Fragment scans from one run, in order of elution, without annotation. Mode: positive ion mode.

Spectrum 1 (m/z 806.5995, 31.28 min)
mass/charge  Abundance
121.059  0.105
261.219  0.087
269.183  0.083
291.225  0.120
355.214  0.094
400.251  0.097
423.301  0.085
481.353  0.256
482.346  0.081
539.381  0.329
540.414  0.168
656.495  0.065
790.570  0.142
806.603  1.000

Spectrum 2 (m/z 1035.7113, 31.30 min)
mass/charge  Abundance
297.279  0.051
337.252  0.199
342.204  0.194
355.258  0.168
356.257  0.051
450.338  0.067
455.287  0.183
456.285  0.055
468.342  0.143
568.373  0.050
581.427  0.067
699.462  0.113
1021.687  0.066
1035.706  1.000

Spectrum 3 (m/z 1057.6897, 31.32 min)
mass/charge  Abundance
403.227  0.010
431.230  0.011
578.307  0.008
596.313  0.032
608.355  0.007
813.501  0.032
814.506  0.011
831.503  0.007
883.988  0.008
944.617  0.016
945.599  0.011
985.683  0.008
1043.667  0.007
1057.684  1.000

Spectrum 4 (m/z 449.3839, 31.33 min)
mass/charge  Abundance
107.077  0.223
128.080  0.172
159.097  0.175
273.189  0.142
283.265  0.460
287.203  0.163
325.174  0.142
381.308  0.136
388.272  0.136
399.323  0.665
433.439  0.148
435.349  0.451
446.915  0.169
447.353  1.000

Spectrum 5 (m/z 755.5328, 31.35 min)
mass/charge  Abundance
117.091  0.124
133.084  0.155
265.163  0.067
295.692  0.123
313.311  0.174
341.779  0.073
342.268  0.067
357.336  0.172
363.786  0.066
634.888  0.092
747.020  0.368
747.510  0.290
748.022  0.133
755.526  1.000

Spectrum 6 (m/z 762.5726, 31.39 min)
mass/charge  Abundance
269.182  0.051
305.258  0.100
311.184  0.083
355.218  0.133
437.327  0.104
495.367  0.220
496.378  0.104
553.413  0.086
745.541  0.131
746.538  0.055
747.554  0.045
760.571  0.058
760.860  0.074
762.567  1.000

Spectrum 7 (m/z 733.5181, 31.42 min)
mass/charge  Abundance
117.092  0.090
133.087  0.162
309.188  0.083
313.307  0.169
317.698  0.087
341.775  0.176
357.335  0.193
363.786  0.081
385.799  0.104
725.003  0.304
725.508  0.216
726.014  0.113
726.508  0.072
733.520  1.000

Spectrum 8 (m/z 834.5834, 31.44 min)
mass/charge  Abundance
117.097  0.527
123.063  0.484
133.087  1.000
254.205  0.548
294.139  0.484
332.265  0.505
372.249  0.548
408.392  0.570
430.282  0.495
458.775  0.527
569.935  0.570
635.385  0.559
676.341  0.495
827.049  0.548

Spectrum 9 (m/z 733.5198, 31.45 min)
mass/charge  Abundance
117.089  0.072
133.085  0.196
295.687  0.079
313.312  0.180
319.759  0.075
341.777  0.134
357.338  0.155
363.788  0.156
612.873  0.085
613.380  0.075
725.002  0.369
725.504  0.332
726.010  0.121
733.519  1.000

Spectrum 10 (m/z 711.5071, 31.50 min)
mass/charge  Abundance
117.089  0.137
133.088  0.393
295.688  0.179
313.311  0.347
319.764  0.110
341.776  0.286
357.340  0.307
363.788  0.137
364.290  0.123
591.364  0.114
702.991  0.426
703.488  0.301
709.479  0.246
711.506  1.000

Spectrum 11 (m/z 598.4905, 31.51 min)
mass/charge  Abundance
109.105  0.026
119.083  0.022
283.173  0.022
301.274  0.067
302.277  0.037
411.358  0.504
412.367  0.189
413.376  0.028
415.260  0.029
491.393  0.038
596.595  0.031
598.486  1.000

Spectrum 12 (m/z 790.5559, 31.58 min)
mass/charge  Abundance
109.104  0.199
265.171  0.122
309.195  0.143
310.182  0.100
318.201  0.203
339.326  0.323
384.354  0.127
421.327  0.108
443.342  0.115
603.529  1.000
604.511  0.254
782.021  0.244
782.537  0.239
790.552  0.606

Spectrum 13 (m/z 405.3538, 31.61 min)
mass/charge  Abundance
109.113  0.298
116.050  0.318
130.010  0.318
250.177  0.285
263.239  0.272
270.032  0.755
274.195  0.298
280.110  0.272
281.243  1.000
300.265  0.430
307.233  0.258
330.086  0.285
353.299  0.305
403.304  0.682

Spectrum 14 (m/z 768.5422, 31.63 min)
mass/charge  Abundance
111.118  0.071
133.089  0.075
265.168  0.101
295.693  0.064
309.192  0.117
339.328  0.095
353.221  0.078
355.278  0.068
441.271  0.075
634.890  0.115
760.009  0.146
760.528  0.129
766.510  0.085
768.542  1.000

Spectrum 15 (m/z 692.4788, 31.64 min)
mass/charge  Abundance
117.091  0.235
133.087  0.678
265.161  0.300
309.195  0.290
313.310  0.542
314.316  0.238
353.221  0.282
357.335  0.453
681.478  0.604
681.977  0.314
689.503  0.371
689.997  1.000
690.493  0.532
692.471  0.263

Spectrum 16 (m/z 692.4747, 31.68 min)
mass/charge  Abundance
117.092  0.340
133.086  0.935
309.197  0.458
309.271  0.482
313.311  0.717
314.315  0.405
357.339  0.678
358.339  0.317
680.982  0.322
681.478  0.868
689.493  0.390
689.992  1.000
690.511  0.382
692.480  0.572

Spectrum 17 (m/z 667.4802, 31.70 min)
mass/charge  Abundance
133.085  0.796
283.264  0.565
295.685  0.300
309.194  0.294
311.290  0.566
313.311  1.000
341.779  0.259
342.280  0.286
357.336  0.571
546.838  0.255
658.962  0.597
659.465  0.288
659.964  0.257
667.472  0.859

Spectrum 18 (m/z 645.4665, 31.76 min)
mass/charge  Abundance
101.058  0.216
133.089  0.469
265.164  0.394
309.196  0.379
313.311  1.000
314.308  0.220
341.777  0.267
353.215  0.265
357.332  0.918
363.789  0.219
397.242  0.254
636.956  0.249
643.513  0.286
645.465  0.831

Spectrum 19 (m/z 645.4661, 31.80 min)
mass/charge  Abundance
117.090  0.394
133.085  1.000
265.165  0.305
309.192  0.364
313.311  0.917
341.776  0.319
353.216  0.283
357.337  0.568
363.784  0.271
397.241  0.261
524.827  0.274
636.950  0.575
637.448  0.306
645.466  0.574

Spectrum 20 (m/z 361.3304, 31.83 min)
mass/charge  Abundance
105.057  0.732
118.039  0.338
119.078  0.620
148.043  0.606
172.111  0.380
271.086  0.747
305.276  0.408
306.150  0.465
315.103  0.634
319.129  0.888
327.319  0.423
330.237  0.535
346.214  1.000
347.334  0.366

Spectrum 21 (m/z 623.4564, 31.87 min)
mass/charge  Abundance
101.066  0.333
117.093  0.359
177.114  0.412
265.173  0.333
267.234  0.340
270.281  0.451
319.769  0.405
353.221  0.359
354.225  0.464
377.213  0.418
397.243  1.000
452.354  0.340
507.429  0.392
621.413  0.751

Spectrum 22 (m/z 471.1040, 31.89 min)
mass/charge  Abundance
105.084  0.043
116.054  0.092
284.032  0.039
286.046  0.085
291.267  0.041
292.228  0.041
308.218  0.061
309.043  0.056
315.197  0.040
393.366  0.029
395.187  0.032
426.459  0.028
451.377  0.037
471.101  1.000

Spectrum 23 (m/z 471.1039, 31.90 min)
mass/charge  Abundance
116.049  1.000
248.985  0.377
270.014  0.290
286.046  0.826
288.039  0.507
311.055  0.406
359.049  0.217
416.113  0.319
440.448  0.391
456.876  0.130
467.770  0.203
467.901  0.174
468.558  0.362
469.336  0.348

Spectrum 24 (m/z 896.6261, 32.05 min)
mass/charge  Abundance
96.084  0.260
270.706  0.249
299.255  0.734
300.262  1.000
301.257  0.497
313.275  0.878
314.285  0.636
315.265  0.330
420.221  0.231
537.719  0.243
538.501  0.347
539.491  0.347
556.490  0.399
754.992  0.237

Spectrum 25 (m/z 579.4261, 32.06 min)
mass/charge  Abundance
89.054  0.320
90.057  0.294
98.109  0.327
283.179  0.438
309.257  0.281
309.701  0.320
310.202  0.268
313.313  1.000
353.225  0.765
357.329  0.320
369.326  0.340
377.220  0.444
565.391  0.294
577.391  0.654

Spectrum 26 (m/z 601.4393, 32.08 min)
mass/charge  Abundance
97.060  0.390
133.093  0.358
283.158  0.585
284.171  0.415
289.221  0.561
313.318  0.862
357.338  0.545
397.266  0.480
415.280  0.439
416.260  0.602
495.372  0.431
567.472  0.398
583.438  1.000
591.371  0.496

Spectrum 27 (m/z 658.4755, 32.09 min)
mass/charge  Abundance
111.118  0.421
133.081  0.517
309.176  0.373
317.713  0.345
335.256  0.416
339.332  0.502
376.800  0.311
397.246  0.354
398.256  0.325
459.277  0.388
503.322  0.407
640.494  0.364
652.418  0.512
656.525  1.000

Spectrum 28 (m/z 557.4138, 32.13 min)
mass/charge  Abundance
117.090  0.318
133.084  0.989
309.189  0.419
313.308  0.904
353.217  0.744
357.337  0.684
358.333  0.271
371.231  0.285
397.245  0.350
441.266  0.337
547.320  0.356
554.550  1.000
555.550  0.894
557.418  0.256

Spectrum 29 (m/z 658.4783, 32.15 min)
mass/charge  Abundance
95.081  0.659
111.108  0.318
133.083  0.736
265.169  0.452
285.276  0.562
339.319  0.498
340.321  0.308
341.331  0.391
393.206  0.365
459.284  0.626
639.516  0.756
640.502  0.472
641.481  0.418
656.526  1.000

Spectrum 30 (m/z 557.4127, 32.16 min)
mass/charge  Abundance
117.088  0.248
133.085  1.000
265.160  0.210
309.192  0.268
313.307  0.705
353.218  0.333
357.333  0.491
397.242  0.289
428.266  0.202
441.262  0.182
503.307  0.193
547.328  0.218
554.548  0.405
555.554  0.360

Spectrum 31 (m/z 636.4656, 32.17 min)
mass/charge  Abundance
97.102  0.430
117.090  0.959
133.085  1.000
283.264  0.628
291.215  0.702
311.290  0.634
339.325  0.662
349.262  0.798
383.355  0.727
397.232  0.479
407.290  0.843
494.301  0.396
627.944  0.518
634.446  0.369

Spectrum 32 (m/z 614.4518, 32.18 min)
mass/charge  Abundance
95.083  0.333
133.084  0.937
283.171  0.427
285.274  0.418
309.190  0.310
327.201  0.305
339.326  0.511
353.212  0.598
383.345  0.570
397.248  0.328
415.252  1.000
472.285  0.393
595.477  0.460
608.397  0.376

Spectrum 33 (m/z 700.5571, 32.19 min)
mass/charge  Abundance
117.087  0.009
257.261  0.009
265.173  0.009
301.269  0.063
309.182  0.017
341.337  0.009
367.242  0.011
477.367  0.012
535.409  0.017
683.547  0.019
685.490  0.011
686.506  0.009
697.560  0.014
700.558  1.000

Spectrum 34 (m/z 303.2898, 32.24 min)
mass/charge  Abundance
91.048  0.508
93.067  0.441
105.068  0.559
107.084  0.627
111.117  0.813
113.055  0.966
128.167  1.000
146.089  0.356
173.075  0.593
285.188  0.644
286.191  0.661

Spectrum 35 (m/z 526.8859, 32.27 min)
mass/charge  Abundance
105.076  0.111
107.043  0.134
131.100  0.097
133.084  0.119
315.295  0.731
316.295  0.269
327.198  0.289
328.202  0.187
507.409  0.236
508.425  0.217
509.414  0.247
523.599  0.313
524.597  1.000
525.367  0.210

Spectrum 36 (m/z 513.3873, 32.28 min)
mass/charge  Abundance
133.087  0.576
283.177  0.424
313.309  0.470
327.204  1.000
353.217  0.563
357.333  0.457
415.248  0.596
419.363  0.364
441.278  0.493
471.110  1.000
473.108  0.586
495.387  0.493
503.308  0.798
511.483  0.480

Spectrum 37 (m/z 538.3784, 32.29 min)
mass/charge  Abundance
284.335  0.047
298.344  0.054
536.611  1.000

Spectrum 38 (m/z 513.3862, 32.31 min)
mass/charge  Abundance
117.090  0.265
133.086  1.000
265.170  0.290
309.183  0.399
313.302  0.593
327.201  0.520
353.219  0.252
357.339  0.241
371.226  0.300
415.257  0.272
459.284  0.448
471.115  0.297
473.103  0.598
503.302  0.512

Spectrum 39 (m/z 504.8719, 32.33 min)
mass/charge  Abundance
93.040  0.248
140.926  0.274
145.087  0.399
307.219  0.274
308.238  0.379
322.134  0.314
323.270  0.242
359.229  0.281
360.250  0.418
361.215  0.261
364.230  0.281
411.333  0.274
486.335  0.281
502.429  1.000

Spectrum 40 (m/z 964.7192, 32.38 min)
mass/charge  Abundance
133.088  0.091
221.134  0.026
294.156  0.029
313.306  0.048
314.313  0.034
397.230  0.033
838.244  0.024
896.382  0.024
947.693  0.059
948.691  0.170
948.959  0.027
949.134  0.039
949.722  0.066
964.708  1.000

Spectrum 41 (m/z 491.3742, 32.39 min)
mass/charge  Abundance
119.086  0.238
127.051  0.211
133.086  1.000
134.113  0.229
295.223  0.255
309.187  0.308
313.312  0.383
340.221  0.238
397.238  0.308
415.255  0.229
422.300  0.234
459.272  0.282
488.382  0.339
489.392  0.352

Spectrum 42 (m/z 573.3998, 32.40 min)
mass/charge  Abundance
133.081  0.638
277.284  0.506
284.182  0.487
291.200  0.381
299.145  0.618
309.198  0.500
353.214  0.395
371.225  1.000
383.351  0.881
425.312  0.954
503.318  0.408
523.246  0.395
555.409  0.480
569.310  0.414

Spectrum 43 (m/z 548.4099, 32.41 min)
mass/charge  Abundance
295.293  0.365
296.320  0.411
297.273  0.539
298.346  1.000
299.349  0.370
309.264  0.311
339.313  0.763
353.217  0.383
397.243  0.484
398.242  0.416
406.251  0.306
415.247  0.338
503.303  0.502
546.480  0.457

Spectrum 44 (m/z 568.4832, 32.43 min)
mass/charge  Abundance
133.083  0.379
141.171  0.252
277.329  0.272
279.176  0.393
285.288  0.289
307.228  0.225
311.299  0.366
329.307  1.000
330.310  0.473
371.237  0.701
547.327  0.309
551.440  0.795
553.429  0.621
566.578  0.550

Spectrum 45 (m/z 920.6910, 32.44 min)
mass/charge  Abundance
114.026  0.600
123.154  0.557
127.031  1.000
143.140  0.557
406.110  0.743
483.345  0.600
515.052  0.686
563.486  0.628
582.508  0.857
618.366  0.757
685.311  0.643
764.251  0.814
845.519  0.743
889.546  0.628

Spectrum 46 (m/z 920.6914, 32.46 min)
mass/charge  Abundance
118.097  0.419
123.121  0.457
133.088  0.762
285.013  0.428
299.265  0.438
339.303  0.552
340.301  0.486
441.272  0.371
525.318  0.457
581.502  0.581
641.494  0.381
904.652  0.705
905.657  1.000
906.672  0.457

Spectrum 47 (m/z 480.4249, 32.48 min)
mass/charge  Abundance
91.034  0.156
115.115  0.174
271.257  0.399
283.175  0.607
285.349  0.165
287.210  0.162
295.097  0.174
329.304  0.330
347.317  0.368
426.345  0.215
439.134  0.274
443.429  0.218
463.396  0.607
478.426  1.000

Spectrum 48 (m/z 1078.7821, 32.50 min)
mass/charge  Abundance
113.057  0.313
117.087  0.256
133.088  0.180
287.039  0.185
301.044  0.218
357.062  0.393
360.067  0.223
370.278  0.161
371.085  0.175
373.090  0.284
432.096  0.251
595.159  0.190
659.730  0.171
1078.781  1.000

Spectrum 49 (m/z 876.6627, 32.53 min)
mass/charge  Abundance
309.191  0.143
313.309  0.213
314.310  0.258
333.203  0.102
338.805  0.109
468.912  0.122
471.109  1.000
473.106  0.414
477.454  0.104
637.416  0.126
860.627  0.621
861.633  0.565
862.647  0.192
876.658  0.446

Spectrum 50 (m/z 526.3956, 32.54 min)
mass/charge  Abundance
111.124  0.147
133.086  0.179
285.282  0.560
286.276  0.151
327.202  0.796
328.199  0.179
330.394  0.144
353.211  0.256
397.238  0.146
507.411  0.425
508.420  0.149
523.604  1.000
524.428  0.293
524.592  0.698

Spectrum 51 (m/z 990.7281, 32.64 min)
mass/charge  Abundance
99.080  0.159
111.110  0.101
295.323  0.127
314.745  0.169
373.239  0.156
391.368  0.166
449.130  0.120
583.336  0.120
665.597  0.110
873.613  0.104
885.613  0.101
956.674  0.097
973.692  0.133
990.728  1.000

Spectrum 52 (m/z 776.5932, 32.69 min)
mass/charge  Abundance
255.253  0.083
270.703  0.067
290.193  0.080
294.695  0.072
325.182  0.107
330.171  0.081
333.846  0.088
340.722  0.105
341.352  0.156
447.334  0.069
497.424  0.070
647.474  0.069
759.601  0.089
776.591  1.000

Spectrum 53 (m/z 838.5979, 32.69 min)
mass/charge  Abundance
105.071  0.533
292.232  0.507
295.012  0.587
301.721  0.573
309.188  0.773
349.736  0.547
389.249  0.600
402.194  0.493
427.796  0.840
455.097  0.560
465.354  1.000
529.363  0.533
561.356  0.507
794.456  0.573

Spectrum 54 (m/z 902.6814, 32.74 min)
mass/charge  Abundance
97.101  0.776
140.146  1.000
314.759  0.707
399.243  0.604
415.226  0.517
448.303  0.707
472.388  0.672
490.409  0.689
492.170  0.724
531.356  0.535
637.053  0.500
641.908  0.948
778.548  0.638
886.653  0.689

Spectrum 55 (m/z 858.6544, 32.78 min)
mass/charge  Abundance
95.082  0.223
103.073  0.228
117.100  0.133
306.157  0.122
383.344  0.174
439.003  0.128
447.289  0.196
471.390  0.130
813.476  0.120
841.646  0.302
842.631  1.000
843.637  0.571
844.637  0.245
858.653  0.682

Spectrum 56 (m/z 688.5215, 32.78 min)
mass/charge  Abundance
117.099  0.230
291.215  0.379
356.062  0.351
430.084  0.263
431.083  0.275
433.088  0.386
447.251  0.258
465.343  0.255
503.313  0.237
559.398  0.720
560.398  0.515
671.509  1.000
672.504  0.500
686.184  0.401

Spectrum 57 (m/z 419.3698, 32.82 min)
mass/charge  Abundance
133.084  0.238
277.212  1.000
291.190  0.280
294.110  0.185
295.227  0.460
296.230  0.709
305.204  0.185
315.317  0.259
332.374  0.212
336.267  0.407
343.308  0.233
365.303  0.376
381.224  0.222
390.340  0.238

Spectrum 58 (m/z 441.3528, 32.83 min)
mass/charge  Abundance
104.897  0.012
258.203  0.011
267.208  0.011
270.244  0.012
272.140  0.015
301.170  0.011
312.157  0.013
312.676  0.012
397.359  0.010
410.370  0.013
425.335  0.024
439.132  0.014
439.358  0.040
441.357  1.000

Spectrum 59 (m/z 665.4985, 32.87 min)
mass/charge  Abundance
117.089  0.251
119.086  0.246
283.290  0.262
291.215  0.604
311.289  0.297
337.237  0.179
341.333  0.396
368.332  0.179
407.294  0.350
429.262  0.206
465.354  0.300
649.556  0.286
662.486  1.000
663.505  0.778

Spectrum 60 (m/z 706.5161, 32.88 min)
mass/charge  Abundance
115.073  0.019
286.203  0.017
291.220  0.027
294.694  0.019
411.384  0.022
635.413  0.015
653.404  0.015
669.450  0.032
695.522  0.017
702.554  0.018
703.572  0.044
704.505  0.104
704.882  0.025
706.514  1.000

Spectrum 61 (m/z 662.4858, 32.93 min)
mass/charge  Abundance
117.093  0.056
291.207  0.067
292.230  0.028
328.750  0.035
341.334  0.031
393.304  0.034
399.380  0.026
465.352  0.035
523.380  0.033
642.519  0.030
643.494  0.027
659.529  0.036
660.461  0.045
662.492  1.000

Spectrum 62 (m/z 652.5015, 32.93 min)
mass/charge  Abundance
133.084  0.047
309.184  0.042
309.282  0.101
313.311  0.104
357.338  0.106
415.253  0.175
551.448  0.061
639.506  1.000
652.494  0.062

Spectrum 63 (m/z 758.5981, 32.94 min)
mass/charge  Abundance
130.152  0.023
131.075  0.018
275.179  0.018
284.703  0.023
301.270  0.038
304.697  0.020
429.279  0.025
451.918  0.028
495.389  0.023
535.417  0.026
538.407  0.021
572.383  0.020
756.580  0.044
758.597  1.000

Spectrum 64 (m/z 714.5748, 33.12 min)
mass/charge  Abundance
117.091  0.025
299.294  0.013
301.274  0.051
302.277  0.017
303.277  0.016
323.207  0.016
405.350  0.012
504.297  0.010
509.409  0.010
581.451  0.013
621.458  0.012
699.533  0.010
712.562  0.014
714.571  1.000

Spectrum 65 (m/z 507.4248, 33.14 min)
mass/charge  Abundance
176.950  0.234
294.227  0.255
297.161  0.240
319.279  0.349
336.291  0.266
340.146  0.219
377.288  0.250
394.238  0.281
463.432  0.224
464.376  0.219
476.321  0.250
478.991  0.234
504.465  0.276
505.452  1.000

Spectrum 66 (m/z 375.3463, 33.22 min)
mass/charge  Abundance
129.136  0.346
130.156  1.000
133.081  0.667
135.109  0.436
265.133  0.615
300.210  0.539
335.118  0.308
344.226  0.179
351.159  0.577
373.331  0.295
373.415  0.218

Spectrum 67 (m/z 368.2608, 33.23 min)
mass/charge  Abundance
99.023  0.084
100.982  0.013
113.016  0.007
126.037  0.150
126.133  0.011
127.031  0.028
128.027  0.015
274.080  0.024
275.272  0.018
324.316  0.026
341.217  0.010
366.114  0.008
366.315  0.054
368.259  1.000

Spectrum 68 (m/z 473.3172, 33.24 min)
mass/charge  Abundance
116.050  0.416
130.153  0.202
133.098  0.270
250.061  0.348
258.125  0.197
319.229  0.320
320.244  0.286
361.181  0.618
400.314  0.230
417.250  0.601
418.299  0.230
457.229  0.208
471.098  1.000
471.388  0.781

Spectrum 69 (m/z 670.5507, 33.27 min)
mass/charge  Abundance
97.100  0.026
117.097  0.021
147.096  0.017
283.263  0.025
301.273  0.098
389.330  0.037
407.339  0.045
424.327  0.016
447.352  0.026
459.278  0.019
505.384  0.021
653.548  0.019
667.604  0.023
670.546  1.000

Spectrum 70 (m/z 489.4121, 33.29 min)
mass/charge  Abundance
134.094  0.263
243.199  0.231
289.200  0.327
308.251  0.263
318.214  0.474
321.142  0.269
363.148  0.320
391.307  0.256
417.263  0.692
420.294  0.340
430.320  0.340
442.263  0.250
486.388  0.602
487.373  1.000

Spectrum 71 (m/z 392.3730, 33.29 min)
mass/charge  Abundance
117.093  0.413
133.087  0.381
149.018  0.761
274.177  0.456
278.234  0.587
281.161  0.424
299.284  1.000
310.247  0.446
336.261  0.293
346.176  0.272
363.282  0.478
375.356  0.782
376.344  0.413
390.312  0.913

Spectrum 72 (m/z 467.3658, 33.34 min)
mass/charge  Abundance
99.039  0.021
226.091  0.022
268.215  0.017
283.207  0.021
296.225  0.024
425.195  0.019
426.270  0.017
436.390  0.016
448.406  0.021
451.366  0.024
464.418  0.019
464.919  0.018
465.434  0.021
467.368  1.000

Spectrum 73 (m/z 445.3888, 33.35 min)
mass/charge  Abundance
276.017  0.117
305.213  0.266
316.195  0.201
327.226  0.136
328.188  0.136
329.306  0.150
330.216  0.154
388.272  0.210
399.387  0.215
399.704  0.089
413.311  0.140
429.361  0.224
430.415  0.173
443.350  1.000

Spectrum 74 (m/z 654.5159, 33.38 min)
mass/charge  Abundance
309.271  0.047
311.294  1.000
312.294  0.259
637.485  0.190
638.502  0.065
639.500  0.126
654.516  0.229

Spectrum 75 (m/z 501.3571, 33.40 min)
mass/charge  Abundance
158.182  0.027
261.152  0.030
335.264  0.029
348.263  0.026
359.194  0.022
389.304  0.030
446.389  0.027
456.345  0.026
467.448  0.025
485.486  0.023
487.814  0.020
498.456  0.053
499.403  0.134
501.359  1.000

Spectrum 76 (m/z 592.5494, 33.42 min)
mass/charge  Abundance
105.104  0.082
130.159  1.000
161.114  0.074
269.278  0.141
291.727  0.070
474.328  0.074
544.372  0.070
573.395  0.108
573.633  0.063
576.413  0.063
577.470  0.139
589.434  0.082
590.425  0.223
590.556  0.238

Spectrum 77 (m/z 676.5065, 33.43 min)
mass/charge  Abundance
105.066  0.036
283.302  0.035
310.187  0.043
323.158  0.033
337.294  0.033
353.221  0.041
356.332  0.033
415.328  0.035
471.105  0.033
648.394  0.030
661.447  0.036
663.464  0.051
673.474  0.031
676.501  1.000

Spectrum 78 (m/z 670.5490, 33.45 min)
mass/charge  Abundance
111.111  0.014
257.248  0.012
279.180  0.024
283.261  0.016
301.273  0.218
302.278  0.048
397.316  0.012
407.338  0.041
408.339  0.022
448.378  0.016
460.279  0.013
653.518  0.016
668.536  0.024
670.545  1.000

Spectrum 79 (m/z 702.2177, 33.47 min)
mass/charge  Abundance
281.053  0.204
285.019  0.224
299.059  0.769
300.060  0.202
355.069  0.547
371.101  1.000
372.105  0.586
373.097  0.199
429.098  0.390
430.092  0.260
431.078  0.182
445.127  0.556
683.534  0.218
700.549  0.784

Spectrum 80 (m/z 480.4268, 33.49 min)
mass/charge  Abundance
89.054  0.072
131.102  0.124
257.248  0.083
283.168  0.090
285.277  0.497
286.278  0.102
315.289  1.000
316.291  0.121
329.306  0.172
330.309  0.057
406.326  0.057
463.402  0.151
478.433  0.255
480.425  0.977

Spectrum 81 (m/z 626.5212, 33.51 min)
mass/charge  Abundance
109.106  0.021
257.243  0.020
283.257  0.018
299.302  0.050
301.277  0.062
343.320  0.018
345.289  0.030
363.312  0.032
403.339  0.040
404.339  0.021
421.346  0.031
624.486  0.024
624.634  0.024
626.521  1.000

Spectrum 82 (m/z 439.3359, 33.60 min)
mass/charge  Abundance
99.053  0.050
119.091  0.064
149.154  0.062
315.291  0.069
327.019  0.044
355.296  0.049
370.191  0.064
403.314  0.071
420.361  0.110
421.361  0.086
422.395  0.046
423.343  0.082
437.387  0.251
439.339  1.000

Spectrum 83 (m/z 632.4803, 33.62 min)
mass/charge  Abundance
101.055  0.018
104.099  0.018
130.159  0.018
293.227  0.019
313.306  0.018
336.249  0.018
489.379  0.018
503.324  0.021
567.983  0.024
596.029  0.019
617.442  0.041
629.504  0.025
630.484  0.059
632.477  1.000

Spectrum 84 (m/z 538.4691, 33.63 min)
mass/charge  Abundance
111.110  0.155
119.084  0.101
285.272  0.180
299.311  0.114
313.295  0.103
320.089  0.097
327.193  0.145
329.309  1.000
330.306  0.194
339.229  0.103
387.332  0.112
522.454  0.140
535.484  0.165
536.587  0.646

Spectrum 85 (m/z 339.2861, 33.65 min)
mass/charge  Abundance
90.064  0.031
102.125  0.033
258.234  0.029
282.286  0.024
285.229  0.012
296.242  0.029
336.663  0.011
337.772  0.006
339.286  1.000

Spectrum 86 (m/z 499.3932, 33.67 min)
mass/charge  Abundance
102.137  0.048
130.163  0.039
172.110  0.025
259.129  0.028
273.110  0.029
291.230  0.028
374.259  0.024
382.345  0.030
386.263  0.025
455.368  0.024
460.079  0.030
460.260  0.027
497.410  0.099
499.394  1.000

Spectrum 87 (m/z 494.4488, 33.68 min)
mass/charge  Abundance
283.185  0.145
283.258  0.180
285.285  0.204
328.337  0.142
343.311  0.176
367.314  0.145
424.396  0.142
432.364  0.180
448.348  0.239
452.323  0.218
453.353  0.215
475.354  0.225
479.425  0.138
492.456  1.000

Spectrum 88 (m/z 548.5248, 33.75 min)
mass/charge  Abundance
130.162  0.130
296.331  0.092
298.348  1.000
299.357  0.061
529.358  0.042
546.475  0.055

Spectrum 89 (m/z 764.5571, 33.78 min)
mass/charge  Abundance
101.069  0.509
102.125  1.000
103.133  0.057
255.228  0.042
283.267  0.156
284.273  0.063
309.278  0.044
762.562  0.054

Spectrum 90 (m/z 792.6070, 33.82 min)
mass/charge  Abundance
130.158  1.000
131.160  0.116

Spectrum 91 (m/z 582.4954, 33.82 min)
mass/charge  Abundance
299.286  0.029
301.274  0.507
302.277  0.089
319.280  0.028
359.314  0.125
360.311  0.028
371.217  0.022
377.311  0.026
417.358  0.062
565.468  0.031
580.577  0.028
582.496  1.000

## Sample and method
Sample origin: Bacillus
MS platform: micrOTOF-Q II
Setting: marine, Antarctica
Medium: A1 liquid medium
Method: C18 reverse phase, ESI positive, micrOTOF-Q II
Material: bacterial culture extract
Insecticidal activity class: C
Extract: ethyl acetate
Title: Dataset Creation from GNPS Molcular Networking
